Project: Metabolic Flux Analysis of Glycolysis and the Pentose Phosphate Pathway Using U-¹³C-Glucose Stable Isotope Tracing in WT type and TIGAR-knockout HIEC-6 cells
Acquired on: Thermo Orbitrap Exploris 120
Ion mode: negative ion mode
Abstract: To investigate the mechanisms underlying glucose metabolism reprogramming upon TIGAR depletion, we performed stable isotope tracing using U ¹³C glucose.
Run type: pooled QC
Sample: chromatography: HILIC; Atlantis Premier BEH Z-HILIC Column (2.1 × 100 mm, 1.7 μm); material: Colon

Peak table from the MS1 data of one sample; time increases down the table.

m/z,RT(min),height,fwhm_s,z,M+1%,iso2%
346.9823,6.31,5.7e5,3,1,16,-
247.0571,6.31,5.5e5,3,-,-,-
145.0268,6.31,3.6e5,4,-,-,-
80.0016,6.31,2.8e5,4,-,-,-
135.0424,6.31,2.6e5,5,-,-,-
121.0156,6.31,2.4e5,6,-,-,-
644.9094,6.31,2.3e5,10,1,50,-
118.0158,6.31,2.1e5,4,-,-,-
346.0556,6.31,2.1e5,12,-,-,-
681.8669,6.31,1.9e5,10,-,-,-
144.0316,6.31,1.8e5,4,-,-,-
786.4413,6.31,1.2e5,4,-,-,-
266.9090,6.32,1.4e5,10,-,-,-
317.7791,6.32,1.3e5,8,-,-,-
386.0333,6.33,7.8e5,3,-,-,-
316.7789,6.33,3.0e5,10,-,-,-
585.8877,6.33,2.0e5,9,-,-,-
643.9112,6.33,1.8e5,9,-,-,-
317.0990,6.33,1.6e5,4,-,-,-
250.9758,6.33,1.5e5,7,-,-,-
704.8469,6.33,1.4e5,7,-,-,-
136.0264,6.33,1.2e5,8,-,-,-
96.0203,6.33,2.6e5,5,-,-,-
417.0241,6.33,1.6e5,2,-,-,-
84.9906,6.34,3.4e5,5,-,-,-
146.0346,6.34,2.3e5,3,-,-,-
117.0207,6.34,1.8e5,5,-,-,-
666.8917,6.35,1.9e5,9,-,-,-
683.8645,6.35,1.3e5,10,-,-,-
633.8741,6.35,1.2e5,8,-,-,-
99.9256,6.36,2.7e5,4,-,-,-
271.0571,6.36,4.8e5,3,1,12,-
114.9340,6.36,4.2e5,2,-,-,-
388.9929,6.36,3.6e5,3,1,21,-
160.0376,6.36,2.7e5,5,-,-,-
289.0677,6.36,1.7e5,3,-,-,-
360.9979,6.36,1.3e5,5,-,-,-
261.0728,6.37,5.2e5,4,-,-,-
292.8366,6.37,2.6e5,10,-,-,-
403.0088,6.37,1.4e5,6,-,-,-
295.8311,6.38,7.0e5,10,-,-,-
275.0885,6.38,3.2e5,3,-,-,-
296.8290,6.38,2.2e5,12,-,-,-
375.0138,6.38,2.0e5,2,-,-,-
402.0107,6.38,1.5e5,5,-,-,-
376.0431,6.39,3.9e5,3,-,-,-
409.9808,6.39,1.9e5,3,-,-,-
398.0250,6.39,1.4e5,3,-,-,-
376.8569,6.39,1.2e5,10,-,-,-
410.9788,6.40,1.2e5,2,-,-,-
604.0697,6.40,5.6e5,3,1,22,-
350.8603,6.40,2.5e5,18,-,-,-
180.8420,6.41,1.2e5,15,-,-,-
96.9696,6.43,8.9e5,7,-,-,-
93.0206,6.43,8.3e5,2,-,-,-
145.0268,6.43,2.9e5,2,-,-,-
84.9906,6.43,2.4e5,2,-,-,-
160.0377,6.43,2.3e5,2,-,-,-
80.0016,6.43,2.1e5,3,-,-,-
118.0159,6.43,1.9e5,2,-,-,-
161.0217,6.43,1.7e5,2,-,-,-
133.0268,6.43,1.5e5,2,-,-,-
121.0156,6.43,1.5e5,2,-,-,-
146.0346,6.43,1.4e5,2,-,-,-
117.0208,6.43,1.3e5,1,-,-,-
144.0316,6.43,1.3e5,3,-,-,-
620.0201,6.43,2.5e5,4,1,18,-
742.0682,6.44,6.7e5,4,1,25,6
177.8953,6.44,2.3e5,18,-,-,-
194.9151,6.44,1.7e5,13,-,-,-
764.0499,6.44,1.7e5,4,-,-,-
116.9317,6.45,1.8e5,2,-,-,-
88.9880,6.45,1.3e5,15,-,-,-
114.9341,6.46,5.5e5,7,-,-,-
118.9269,6.46,3.6e5,16,-,-,-
194.8941,6.46,1.7e5,18,-,-,-
114.9343,6.48,5.0e5,4,-,-,-
282.9577,6.48,1.3e5,12,-,-,-
132.9002,6.49,1.6e5,8,-,-,-
194.9175,6.50,1.7e5,14,-,-,-
145.0268,6.50,2.7e5,2,-,-,-
160.0376,6.50,2.3e5,2,-,-,-
161.0216,6.50,1.9e5,2,-,-,-
133.0268,6.50,1.9e5,2,-,-,-
194.8964,6.50,1.7e5,15,-,-,-
80.0016,6.50,1.4e5,2,-,-,-
236.9709,6.53,7.1e5,15,-,-,-
116.9725,6.53,1.2e5,10,-,-,-
93.0206,6.53,7.1e5,2,-,-,-
84.9906,6.53,2.4e5,2,-,-,-
96.0203,6.53,1.8e5,2,-,-,-
146.0346,6.53,1.6e5,2,-,-,-
213.9083,6.53,1.6e5,12,-,-,-
237.8711,6.53,1.2e5,14,-,-,-
160.0377,6.54,2.6e5,1,-,-,-
145.0268,6.54,2.4e5,2,-,-,-
161.0217,6.54,2.0e5,2,-,-,-
121.0156,6.54,1.6e5,2,-,-,-
119.0236,6.54,1.6e5,2,-,-,-
118.0159,6.54,1.5e5,2,-,-,-
80.0016,6.54,1.5e5,2,-,-,-
175.0247,6.56,7.2e5,3,-,-,-
157.0142,6.56,6.4e5,3,-,-,-
316.8900,6.56,3.5e5,6,1,30,-
788.0214,6.56,1.6e5,8,-,-,-
787.0238,6.56,1.3e5,8,-,-,-
784.0040,6.56,1.2e5,3,-,-,-
238.8700,6.56,1.2e5,16,-,-,-
711.0283,6.57,1.9e5,4,1,65,51
376.8570,6.57,1.5e5,4,-,-,-
707.0160,6.57,1.3e5,5,-,-,-
388.8933,6.57,1.2e5,4,-,-,-
689.0460,6.58,8.9e5,7,-,-,-
690.0450,6.58,8.4e5,7,-,-,-
691.0429,6.58,6.7e5,7,1,30,14
678.5547,6.58,3.3e5,6,-,-,-
689.5445,6.58,1.8e5,4,-,-,-
678.0545,6.58,1.6e5,4,-,-,-
690.5438,6.58,1.6e5,4,1,55,-
696.0226,6.58,1.4e5,3,2,88,-
766.9902,6.58,1.3e5,3,1,71,48
753.0847,6.58,1.2e5,7,-,-,-
679.0539,6.58,4.7e5,3,2,65,-
117.0192,6.58,3.1e5,5,-,-,-
733.0519,6.58,1.5e5,7,-,-,-
765.0404,6.58,1.5e5,7,-,-,-
996.1202,6.58,1.3e5,5,2,80,-
93.0206,6.59,1.1e6,2,-,-,-
160.0377,6.59,3.3e5,2,-,-,-
73.0295,6.59,3.1e5,13,-,-,-
161.0217,6.59,3.1e5,3,-,-,-
96.0203,6.59,2.9e5,2,-,-,-
133.0268,6.59,2.6e5,6,-,-,-
80.0016,6.59,2.2e5,2,-,-,-
661.0853,6.59,2.2e5,7,2,126,-
144.0316,6.59,2.0e5,6,-,-,-
70.3478,6.59,1.5e5,3,-,-,-
1002.0995,6.59,1.2e5,4,2,118,-
112.0152,6.59,1.2e5,7,-,-,-
655.1085,6.60,6.7e5,7,1,30,-
554.1231,6.60,5.6e5,4,1,23,11
668.5630,6.60,4.8e5,5,1,63,-
651.0948,6.60,4.4e5,5,1,29,-
649.1003,6.60,4.1e5,6,-,-,-
145.0268,6.60,3.9e5,2,-,-,-
135.0424,6.60,3.5e5,2,-,-,-
84.9906,6.60,3.2e5,5,-,-,-
650.5959,6.60,3.1e5,5,1,54,-
610.1127,6.60,2.7e5,4,-,-,-
680.0525,6.60,2.4e5,4,2,57,-
118.0159,6.60,1.9e5,3,-,-,-
232.9536,6.60,1.9e5,5,-,-,-
203.0818,6.60,1.5e5,6,-,-,-
306.0671,6.61,1.0e6,3,2,24,-
361.9961,6.61,8.9e5,5,-,-,-
111.0087,6.61,7.2e5,5,-,-,-
201.0709,6.61,5.9e5,4,-,-,-
667.5638,6.61,5.3e5,5,-,-,-
74.1188,6.61,3.8e5,4,-,-,-
631.0589,6.61,3.1e5,4,1,37,-
538.0218,6.61,2.4e5,5,1,25,62
114.9493,6.61,2.3e5,7,-,-,-
101.0608,6.61,2.1e5,78,-,-,-
74.2297,6.61,2.0e5,5,-,-,-
482.1019,6.61,1.6e5,5,-,-,-
394.9659,6.61,1.6e5,4,-,-,-
613.0494,6.61,1.5e5,3,-,-,-
74.3406,6.61,1.5e5,5,-,-,-
973.6398,6.61,1.4e5,3,2,95,-
298.1296,6.61,1.4e5,7,-,-,-
984.6302,6.61,1.4e5,3,2,101,-
203.0740,6.61,1.3e5,4,-,-,-
179.0461,6.61,1.3e5,5,-,-,-
766.0392,6.61,1.3e5,8,-,-,-
264.9257,6.61,1.3e5,3,-,-,-
338.0486,6.61,9.2e5,4,-,-,-
128.0353,6.61,8.1e5,5,-,-,-
296.0633,6.61,4.3e5,4,2,26,-
363.9909,6.61,4.0e5,6,1,19,-
302.0518,6.61,3.1e5,5,-,-,-
115.0037,6.61,2.3e5,8,-,-,-
316.0598,6.61,1.8e5,3,-,-,-
240.0513,6.61,1.4e5,5,-,-,-
79.0083,6.61,1.3e5,4,-,-,-
87.0087,6.61,1.2e5,5,-,-,-
98.0247,6.61,1.2e5,6,-,-,-
268.5073,6.61,1.2e5,3,-,-,-
306.0762,6.62,1.1e6,4,1,14,7
203.0868,6.62,9.7e5,5,-,-,-
650.0961,6.62,4.8e5,5,-,-,-
254.0782,6.62,4.6e5,4,-,-,-
335.0249,6.62,3.0e5,5,2,25,-
143.0462,6.62,2.7e5,3,-,-,-
887.1689,6.62,2.0e5,4,1,45,-
569.0583,6.62,1.7e5,3,-,-,-
173.0091,6.62,1.5e5,6,-,-,-
393.9681,6.62,1.2e5,5,-,-,-
135.0424,6.63,4.1e5,3,-,-,-
635.1243,6.63,4.0e5,5,1,22,-
145.0268,6.63,3.8e5,2,-,-,-
161.0217,6.63,3.2e5,2,-,-,-
316.9733,6.63,2.8e5,5,-,-,-
251.9615,6.63,2.4e5,4,2,34,-
121.0156,6.63,2.3e5,2,-,-,-
709.0747,6.63,1.7e5,4,-,-,-
604.4705,6.63,1.7e5,6,1,60,-
184.9852,6.63,1.7e5,6,-,-,-
257.0069,6.63,1.5e5,3,-,-,-
159.9391,6.63,1.5e5,8,-,-,-
92.0128,6.63,1.5e5,4,-,-,-
95.0250,6.63,1.2e5,5,-,-,-
442.0169,6.64,4.4e5,5,-,-,-
269.4356,6.64,3.2e5,5,-,-,-
892.5782,6.64,2.3e5,3,2,89,-
226.9418,6.64,2.1e5,4,-,-,-
881.5881,6.64,2.0e5,4,2,105,-
597.4911,6.64,1.6e5,5,2,65,-
575.5117,6.64,1.3e5,3,2,72,-
324.9145,6.64,1.3e5,6,-,-,-
320.0623,6.64,1.3e5,4,-,-,-
731.1022,6.64,1.3e5,7,-,-,-
83.0250,6.64,1.3e5,147,-,-,-
339.0515,6.64,1.3e5,4,-,-,-
294.9317,6.64,1.3e5,5,-,-,-
892.0784,6.64,1.2e5,3,-,-,-
402.9947,6.64,8.5e5,5,1,11,-
197.8949,6.64,2.8e5,6,1,23,-
459.9126,6.64,2.8e5,6,1,23,-
118.0159,6.64,2.5e5,2,-,-,-
586.5019,6.64,2.1e5,4,2,70,-
603.4719,6.64,2.0e5,5,-,-,-
558.0373,6.64,1.8e5,3,2,62,-
909.5472,6.64,1.5e5,4,2,147,-
166.9750,6.64,1.5e5,3,-,-,-
903.5683,6.64,1.4e5,4,2,106,-
284.9107,6.64,1.4e5,5,-,-,-
920.5379,6.64,1.4e5,3,2,150,-
586.0011,6.64,1.4e5,4,-,-,-
564.9515,6.65,5.4e5,6,1,26,21
603.9711,6.65,2.4e5,5,1,59,-
427.8514,6.65,2.2e5,7,-,-,-
256.8616,6.65,1.4e5,6,-,-,-
178.8842,6.66,9.7e5,5,-,-,-
504.9439,6.66,4.8e5,5,1,9,-
598.9020,6.66,3.9e5,6,-,-,-
538.8808,6.66,3.8e5,6,-,-,-
599.9003,6.66,3.6e5,6,1,58,-
189.0404,6.66,2.4e5,4,-,-,-
266.9002,6.66,2.3e5,3,-,-,-
677.0902,6.66,1.7e5,8,-,-,-
392.9034,6.66,1.5e5,6,-,-,-
458.9148,6.66,1.4e5,7,-,-,-
179.8844,6.66,1.4e5,6,-,-,-
268.9368,6.66,1.3e5,9,-,-,-
388.8932,6.66,1.2e5,5,-,-,-
614.4618,6.66,1.2e5,7,2,109,-
78.9591,6.67,8.2e5,3,-,-,-
111.0200,6.67,3.9e5,9,-,-,-
145.0268,6.67,3.0e5,2,-,-,-
637.8557,6.67,1.2e5,5,1,38,-
561.8609,6.68,4.5e5,6,1,29,-
316.8901,6.68,3.3e5,10,1,20,-
276.8205,6.68,1.8e5,6,-,-,-
376.8568,6.68,1.3e5,7,1,28,-
215.8594,6.68,1.3e5,8,-,-,-
526.9274,6.68,1.2e5,3,-,-,-
296.9992,6.69,2.5e5,14,-,-,-
560.8624,6.69,2.2e5,5,-,-,-
659.8381,6.69,1.5e5,4,-,-,-
323.0285,6.69,1.3e5,6,-,-,-
78.9590,6.70,7.0e5,2,-,-,-
292.8366,6.70,1.8e5,6,-,-,-
643.8639,6.70,1.2e5,6,-,-,-
160.0377,6.70,2.9e5,2,-,-,-
161.0216,6.70,2.4e5,2,-,-,-
145.0268,6.70,2.4e5,2,-,-,-
96.0203,6.70,2.0e5,2,-,-,-
114.9340,6.72,5.8e5,5,-,-,-
118.9269,6.73,3.6e5,7,-,-,-
145.0268,6.73,2.7e5,2,-,-,-
161.0217,6.73,2.3e5,2,-,-,-
118.0159,6.73,1.7e5,2,-,-,-
273.8829,6.75,7.3e5,50,-,-,-
78.9590,6.75,4.9e5,6,-,-,-
622.9909,6.75,2.5e5,4,1,15,-
635.9447,6.75,1.6e5,3,1,44,-
114.9341,6.76,6.0e5,6,-,-,-
601.0092,6.76,4.4e5,4,1,17,-
116.9317,6.76,2.2e5,2,-,-,-
145.0268,6.81,2.4e5,2,-,-,-
84.9906,6.81,2.2e5,2,-,-,-
161.0217,6.81,1.9e5,2,-,-,-
118.0159,6.81,1.6e5,2,-,-,-
133.0267,6.81,1.5e5,2,-,-,-
80.0016,6.81,1.4e5,2,-,-,-
119.0237,6.81,1.3e5,2,-,-,-
117.0208,6.81,1.2e5,2,-,-,-
255.1074,6.82,8.1e5,9,-,-,-
156.0778,6.82,2.3e5,7,-,-,-
293.0632,6.82,2.1e5,9,-,-,-
196.9941,6.82,1.4e5,9,-,-,-
258.0819,6.83,1.4e5,6,-,-,-
451.2012,6.83,1.3e5,7,-,-,-
369.1979,6.84,5.5e5,6,1,15,-
96.9696,6.84,5.2e5,4,-,-,-
290.0428,6.84,3.2e5,9,-,-,-
289.0452,6.84,2.2e5,10,-,-,-
231.0629,6.84,1.8e5,8,-,-,-
112.0516,6.84,1.7e5,5,-,-,-
130.0873,6.84,1.6e5,104,-,-,-
372.0460,6.84,1.2e5,10,-,-,-
93.0206,6.85,7.1e5,2,-,-,-
160.0376,6.85,2.3e5,2,-,-,-
135.0424,6.85,2.2e5,2,-,-,-
145.0268,6.85,2.2e5,2,-,-,-
96.0203,6.85,1.8e5,2,-,-,-
161.0217,6.85,1.8e5,2,-,-,-
133.0267,6.85,1.7e5,2,-,-,-
146.0346,6.85,1.6e5,2,-,-,-
121.0156,6.85,1.5e5,2,-,-,-
80.0016,6.85,1.4e5,2,-,-,-
119.0237,6.85,1.4e5,2,-,-,-
144.0316,6.85,1.3e5,2,-,-,-
114.9341,6.85,6.8e5,8,-,-,-
118.9269,6.86,3.7e5,5,-,-,-
99.9256,6.86,3.0e5,3,-,-,-
99.9258,6.89,2.4e5,2,-,-,-
160.0376,6.90,2.3e5,2,-,-,-
145.0268,6.90,2.1e5,2,-,-,-
161.0216,6.90,2.0e5,2,-,-,-
133.0268,6.90,1.8e5,2,-,-,-
96.0203,6.90,1.5e5,2,-,-,-
146.0346,6.90,1.5e5,2,-,-,-
144.0316,6.90,1.2e5,2,-,-,-
118.9269,6.92,3.7e5,3,-,-,-
96.9696,6.93,4.4e5,8,-,-,-
99.9257,6.93,2.9e5,3,-,-,-
236.9709,6.95,7.9e5,115,-,-,-
78.9590,6.95,3.4e5,5,-,-,-
118.9269,6.95,3.8e5,12,-,-,-
114.9341,6.96,6.8e5,4,-,-,-
120.0314,6.97,4.0e5,2,-,-,-
116.9724,6.98,1.9e5,16,-,-,-
317.9765,6.99,1.3e5,23,-,-,-
211.9292,6.99,1.2e5,16,-,-,-
295.8310,6.99,1.2e5,6,-,-,-
294.8311,7.00,3.5e5,8,-,-,-
481.9825,7.01,1.2e5,10,-,-,-
78.9590,7.02,3.0e5,6,-,-,-
399.9795,7.02,1.2e5,12,-,-,-
213.9082,7.03,1.3e5,24,-,-,-
134.0472,7.05,2.0e5,55,-,-,-
197.9030,7.05,1.8e5,55,-,-,-
100.9335,7.08,3.4e5,2,-,-,-
145.0268,7.08,2.6e5,2,-,-,-
161.0216,7.08,2.1e5,2,-,-,-
194.8940,7.08,2.1e5,70,-,-,-
135.0424,7.08,2.0e5,2,-,-,-
133.0267,7.08,1.6e5,2,-,-,-
144.0316,7.08,1.5e5,2,-,-,-
146.0346,7.08,1.4e5,2,-,-,-
117.0208,7.08,1.2e5,5,-,-,-
119.0237,7.08,1.2e5,2,-,-,-
177.8953,7.09,2.3e5,53,-,-,-
99.9257,7.09,2.9e5,12,-,-,-
116.9317,7.09,2.1e5,2,-,-,-
194.9150,7.09,2.0e5,48,-,-,-
194.9175,7.09,1.9e5,68,-,-,-
177.9030,7.10,4.1e5,54,-,-,-
314.9301,7.10,3.7e5,14,-,-,-
115.9207,7.10,2.7e5,4,-,-,-
166.9837,7.10,2.4e5,15,-,-,-
196.9941,7.10,2.4e5,10,-,-,-
489.1473,7.10,1.3e5,9,-,-,-
408.1423,7.12,4.3e5,8,1,26,-
160.0376,7.12,2.4e5,2,-,-,-
161.0216,7.12,2.3e5,2,-,-,-
321.0602,7.12,2.2e5,13,-,-,-
407.1444,7.12,2.2e5,7,-,-,-
262.0366,7.12,2.1e5,13,-,-,-
133.0267,7.12,1.8e5,2,-,-,-
118.0159,7.12,1.7e5,2,-,-,-
119.0237,7.12,1.7e5,2,-,-,-
80.0016,7.12,1.6e5,2,-,-,-
144.0316,7.12,1.5e5,2,-,-,-
250.9756,7.12,1.2e5,2,-,-,-
313.1857,7.12,6.7e5,6,1,14,-
227.1013,7.12,6.3e5,13,-,-,-
100.9336,7.12,5.5e5,6,-,-,-
172.9578,7.12,4.4e5,12,-,-,-
133.0142,7.12,4.0e5,6,-,-,-
99.9256,7.12,2.9e5,3,-,-,-
230.0757,7.12,2.8e5,6,-,-,-
261.0390,7.12,2.4e5,11,-,-,-
384.0979,7.12,1.8e5,5,-,-,-
265.0569,7.12,1.8e5,8,-,-,-
266.9090,7.12,1.6e5,11,-,-,-
490.1456,7.12,1.6e5,9,1,46,-
238.9127,7.12,1.3e5,14,-,-,-
485.0669,7.12,1.3e5,18,-,-,-
